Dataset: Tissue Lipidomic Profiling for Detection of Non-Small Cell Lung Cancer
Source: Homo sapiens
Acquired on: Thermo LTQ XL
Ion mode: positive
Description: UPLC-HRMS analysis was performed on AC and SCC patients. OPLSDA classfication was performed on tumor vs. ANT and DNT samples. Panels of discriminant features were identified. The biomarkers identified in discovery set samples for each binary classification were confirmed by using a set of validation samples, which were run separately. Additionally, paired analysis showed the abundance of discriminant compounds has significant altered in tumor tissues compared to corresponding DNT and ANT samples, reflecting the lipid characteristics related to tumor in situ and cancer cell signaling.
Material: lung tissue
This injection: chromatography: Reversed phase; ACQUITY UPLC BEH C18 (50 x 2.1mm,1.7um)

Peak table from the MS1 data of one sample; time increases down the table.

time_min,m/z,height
0.40,266.172,6.1e5
0.44,248.149,7.3e6
0.44,522.202,6.8e6
0.44,146.117,5.9e6
0.44,160.133,4.8e6
0.44,348.070,3.8e6
0.44,689.210,3.1e6
0.44,630.070,1.8e6
0.48,280.092,8.5e6
0.48,218.138,6.9e6
0.48,358.201,6.2e6
0.48,150.112,5.5e6
0.48,192.024,5.1e6
0.48,191.040,4.9e6
0.48,136.048,4.1e6
0.48,388.234,2.2e6
0.48,245.180,2.0e6
0.48,705.184,1.3e6
0.48,332.096,1.2e6
0.48,761.388,9.9e5
0.48,476.307,8.7e5
0.51,150.977,8.4e6
0.51,497.235,8.4e6
0.51,257.147,7.2e6
0.51,296.066,7.2e6
0.51,102.128,6.4e6
0.51,170.032,6.4e6
0.51,200.068,6.1e6
0.51,543.132,6.0e6
0.51,541.262,5.5e6
0.51,321.131,5.3e6
0.51,229.980,5.3e6
0.51,184.094,5.0e6
0.51,152.057,5.0e6
0.51,207.014,4.7e6
0.51,122.925,4.3e6
0.51,207.998,4.2e6
0.51,232.154,4.1e6
0.51,585.288,4.1e6
0.51,245.954,4.1e6
0.51,214.006,3.8e6
0.51,322.055,3.5e6
0.51,381.079,3.2e6
0.51,148.004,3.2e6
0.51,629.314,2.7e6
0.51,196.983,2.7e6
0.51,176.041,2.6e6
0.51,277.105,2.6e6
0.51,182.081,2.6e6
0.51,286.951,2.5e6
0.51,226.024,2.4e6
0.51,114.893,2.4e6
0.51,260.186,2.2e6
0.51,309.042,2.2e6
0.51,160.112,2.1e6
0.51,197.101,1.8e6
0.51,223.972,1.8e6
0.51,223.946,1.8e6
0.51,246.170,1.5e6
0.51,313.052,1.5e6
0.51,229.154,1.4e6
0.51,306.081,1.2e6
0.51,189.123,1.1e6
0.51,105.104,1.1e6
0.51,388.254,7.4e5
0.54,294.089,7.7e6
0.54,130.050,7.0e6
0.54,262.237,6.6e6
0.54,147.076,5.9e6
0.54,144.102,5.8e6
0.54,166.951,5.2e6
0.54,235.180,5.2e6
0.54,244.011,3.9e6
0.54,182.058,3.9e6
0.54,114.066,3.7e6
0.54,240.060,3.1e6
0.54,209.092,2.6e6
0.54,375.080,2.6e6
0.54,296.086,2.5e6
0.54,172.133,2.2e6
0.54,309.226,2.1e6
0.54,306.263,2.0e6
0.54,222.988,1.9e6
0.54,541.213,1.8e6
0.54,284.099,1.5e6
0.54,190.912,1.4e6
0.54,446.146,8.0e5
0.58,266.152,6.2e6
0.58,228.037,4.8e6
0.58,150.058,3.9e6
0.58,518.275,3.9e6
0.58,214.180,3.3e6
0.58,350.209,2.1e6
0.58,136.076,1.9e6
0.58,120.066,1.9e6
0.58,230.096,1.7e6
0.58,164.008,1.6e6
0.58,185.990,1.3e6
0.58,117.074,1.3e6
0.58,176.122,1.2e6
0.58,269.234,1.1e6
0.61,385.359,8.3e6
0.61,488.334,7.1e6
0.61,518.310,6.9e6
0.61,449.348,6.6e6
0.61,121.065,5.3e6
0.61,472.360,5.2e6
0.61,532.360,5.1e6
0.61,369.169,4.6e6
0.61,465.026,3.9e6
0.61,504.259,3.3e6
0.61,281.102,3.1e6
0.61,130.086,3.1e6
0.61,816.384,2.7e6
0.61,325.200,2.4e6
0.61,147.065,1.9e6
0.61,116.053,1.8e6
0.61,411.149,1.7e6
0.61,217.166,1.5e6
0.61,146.060,8.2e5
0.63,398.241,9.0e6
0.63,867.370,8.3e6
0.63,649.525,7.3e6
0.63,105.070,6.7e6
0.63,488.300,6.3e6
0.63,135.080,5.4e6
0.63,450.378,4.5e6
0.63,134.063,3.9e6
0.63,530.275,3.6e6
0.63,295.117,3.4e6
0.63,352.225,3.2e6
0.63,444.097,2.8e6
0.63,427.071,2.4e6
0.63,632.254,2.2e6
0.63,134.045,2.2e6
0.63,312.230,2.0e6
0.63,336.251,1.7e6
0.63,136.021,1.5e6
0.63,494.404,1.1e6
0.63,145.105,1.1e6
0.63,162.076,9.8e5
0.65,555.526,8.7e6
0.65,186.221,7.7e6
0.65,344.279,6.6e6
0.65,498.259,6.2e6
0.65,621.275,5.4e6
0.65,616.421,4.6e6
0.65,605.499,4.4e6
0.65,688.477,4.3e6
0.65,246.152,3.0e6
0.65,474.284,2.3e6
0.65,675.447,2.3e6
0.65,256.227,1.9e6
0.65,446.253,1.6e6
0.65,212.237,1.5e6
0.65,349.054,1.5e6
0.65,170.092,1.3e6
0.69,256.263,6.9e6
0.69,343.295,6.6e6
0.69,244.263,4.6e6
0.69,147.113,4.3e6
0.69,327.007,2.6e6
0.69,200.237,2.5e6
0.69,487.339,2.3e6
0.69,368.279,2.2e6
0.69,554.530,1.6e6
0.69,367.139,1.6e6
0.69,473.265,1.6e6
0.69,288.240,1.6e6
0.69,314.269,1.4e6
0.72,530.233,5.2e6
0.72,414.321,5.1e6
0.72,294.243,4.2e6
0.72,358.295,4.0e6
0.72,388.305,3.9e6
0.72,412.339,3.8e6
0.72,142.026,3.4e6
0.72,434.383,3.2e6
0.72,437.175,3.1e6
0.72,189.134,2.9e6
0.72,332.198,2.3e6
0.72,570.282,1.4e6
0.72,241.031,1.2e6
0.72,109.076,1.1e6
0.75,171.149,8.6e6
0.75,314.341,6.3e6
0.75,396.311,5.9e6
0.75,685.391,5.2e6
0.75,708.488,4.4e6
0.75,397.200,4.2e6
0.75,440.337,4.1e6
0.75,368.313,4.0e6
0.75,156.077,3.9e6
0.75,729.417,2.9e6
0.75,464.337,2.9e6
0.75,270.243,2.2e6
0.75,643.285,2.2e6
0.75,189.160,1.5e6
0.75,295.202,1.3e6
0.75,546.281,1.3e6
0.78,641.365,9.0e6
0.78,318.240,7.6e6
0.78,258.279,7.5e6
0.78,664.462,6.8e6
0.78,603.292,5.1e6
0.78,422.326,4.7e6
0.78,332.331,4.2e6
0.78,261.221,3.8e6
0.78,279.231,3.7e6
0.78,472.341,3.7e6
0.78,337.273,3.6e6
0.78,537.339,3.5e6
0.78,401.373,2.8e6
0.78,286.274,2.8e6
0.78,492.308,2.6e6
0.78,263.236,2.6e6
0.78,518.325,2.5e6
0.78,369.347,2.1e6
0.78,319.284,1.3e6
0.78,344.316,1.1e6
0.78,753.520,1.0e6
0.82,316.321,9.2e6
0.82,568.339,8.7e6
0.82,493.313,8.2e6
0.82,264.268,6.8e6
0.82,279.159,6.7e6
0.82,427.305,4.6e6
0.82,466.352,3.5e6
0.82,268.263,3.2e6
0.82,151.035,2.5e6
0.82,170.066,2.0e6
0.82,191.070,1.5e6
0.82,835.585,1.1e6
0.84,392.315,3.9e6
0.84,489.227,3.7e6
0.84,579.545,3.7e6
0.84,271.154,2.6e6
0.84,371.326,2.3e6
0.84,390.337,2.2e6
0.84,339.253,2.0e6
0.84,623.318,1.9e6
0.84,205.086,1.8e6
0.84,209.081,1.5e6
0.84,336.310,1.2e6
0.84,298.187,1.1e6
0.84,784.551,1.1e6
0.84,364.065,9.3e5
0.84,513.262,7.6e5
0.86,288.199,6.7e6
0.86,361.234,5.6e6
0.86,354.336,5.3e6
0.86,722.504,4.4e6
0.86,227.128,4.0e6
0.86,582.295,3.5e6
0.86,666.566,3.2e6
0.86,516.306,3.1e6
0.86,766.530,3.0e6
0.86,364.261,3.0e6
0.86,698.498,2.8e6
0.86,363.289,2.8e6
0.86,572.334,2.7e6
0.86,670.467,2.7e6
0.86,810.555,2.4e6
0.86,699.407,2.4e6
0.86,566.321,2.0e6
0.86,291.253,2.0e6
0.86,348.287,1.7e6
0.86,276.232,1.7e6
0.86,622.539,1.6e6
0.86,352.305,1.5e6
0.86,554.287,1.5e6
0.86,718.511,1.3e6
0.86,335.279,1.2e6
0.86,260.172,1.2e6
0.86,410.374,1.2e6
0.89,634.452,7.0e6
0.89,570.355,6.5e6
0.89,678.478,6.4e6
0.89,416.355,4.5e6
0.89,558.295,4.4e6
0.89,581.561,4.1e6
0.89,281.295,4.0e6
0.89,452.277,3.7e6
0.89,308.294,3.7e6
0.89,406.330,3.0e6
0.89,542.322,3.0e6
0.89,655.381,2.9e6
0.89,567.328,2.9e6
0.89,492.368,2.4e6
0.89,462.415,2.3e6
0.89,339.300,2.2e6
0.89,813.571,1.3e6
0.89,404.188,1.2e6
0.89,864.607,1.2e6
0.89,274.139,1.2e6
0.89,886.621,1.0e6
0.89,792.061,8.0e5
0.92,590.426,7.7e6
0.92,530.287,7.6e6
0.92,546.399,6.5e6
0.92,478.292,6.2e6
0.92,324.289,5.3e6
0.92,468.368,4.6e6
0.92,258.243,4.5e6
0.92,597.556,3.2e6
0.92,714.493,3.0e6
0.92,474.357,2.7e6
0.92,343.332,2.1e6
0.92,799.329,1.8e6
0.92,398.232,1.4e6
0.92,821.081,1.1e6
0.92,582.415,1.1e6
0.92,652.473,1.1e6
0.92,696.499,1.0e6
0.92,616.438,1.0e6
0.95,444.404,9.3e6
0.95,573.303,7.2e6
0.95,524.298,6.1e6
0.95,339.289,5.7e6
0.95,502.373,5.6e6
0.95,566.441,4.6e6
0.95,412.342,3.8e6
0.95,458.347,3.4e6
0.95,528.309,3.3e6
0.95,252.268,3.2e6
0.95,313.273,3.1e6
0.95,599.319,2.1e6
0.95,358.277,1.8e6
0.95,597.091,1.7e6
0.95,725.520,1.6e6
0.95,703.507,1.6e6
0.95,747.532,1.5e6
0.95,777.056,1.3e6
0.95,674.988,1.3e6
0.95,374.187,1.2e6
0.95,798.566,1.2e6
0.95,660.799,1.1e6
0.95,631.113,1.0e6
0.95,630.459,1.0e6
0.99,476.373,7.7e6
0.99,508.340,4.6e6
0.99,688.521,4.5e6
0.99,732.549,3.2e6
0.99,581.308,3.2e6
0.99,252.232,2.2e6
0.99,100.084,2.1e6
0.99,842.593,1.3e6
0.99,769.545,1.3e6
0.99,645.789,1.2e6
0.99,670.142,8.0e5
1.02,644.494,7.4e6
1.02,342.336,6.3e6
1.02,548.300,4.8e6
1.02,511.303,1.9e6
1.02,314.305,1.6e6
1.02,659.481,1.6e6
1.02,346.980,1.4e6
1.02,849.600,1.4e6
1.02,491.292,1.3e6
1.02,754.540,1.2e6
1.02,784.570,1.2e6
1.02,360.362,1.1e6
1.02,242.284,1.0e6
1.02,871.615,9.2e5
1.02,586.434,8.3e5
1.04,485.289,6.4e6
1.04,502.316,5.3e6
1.04,503.377,1.8e6
1.04,596.369,1.8e6
1.04,368.352,1.8e6
1.04,296.294,1.5e6
1.04,350.316,1.3e6
1.04,776.552,1.2e6
1.04,689.004,1.2e6
1.04,733.029,1.1e6
1.04,532.351,1.1e6
1.04,681.493,9.7e5
1.04,488.326,9.2e5
1.04,372.290,7.1e5
1.04,900.635,6.4e5
1.06,572.371,5.5e6
1.06,524.334,4.8e6
1.06,399.358,3.1e6
1.06,496.036,2.7e6
1.06,228.232,2.5e6
1.06,336.326,2.4e6
1.06,394.278,2.3e6
1.06,895.673,2.1e6
1.06,577.370,1.8e6
1.06,533.344,1.5e6
1.06,783.561,1.4e6
1.06,502.390,1.4e6
1.06,462.297,1.3e6
1.06,621.109,1.2e6
1.06,805.575,1.1e6
1.06,125.000,9.4e5
1.10,526.410,6.5e6
1.10,1017.686,4.9e6
1.10,679.404,4.2e6
1.10,658.509,4.2e6
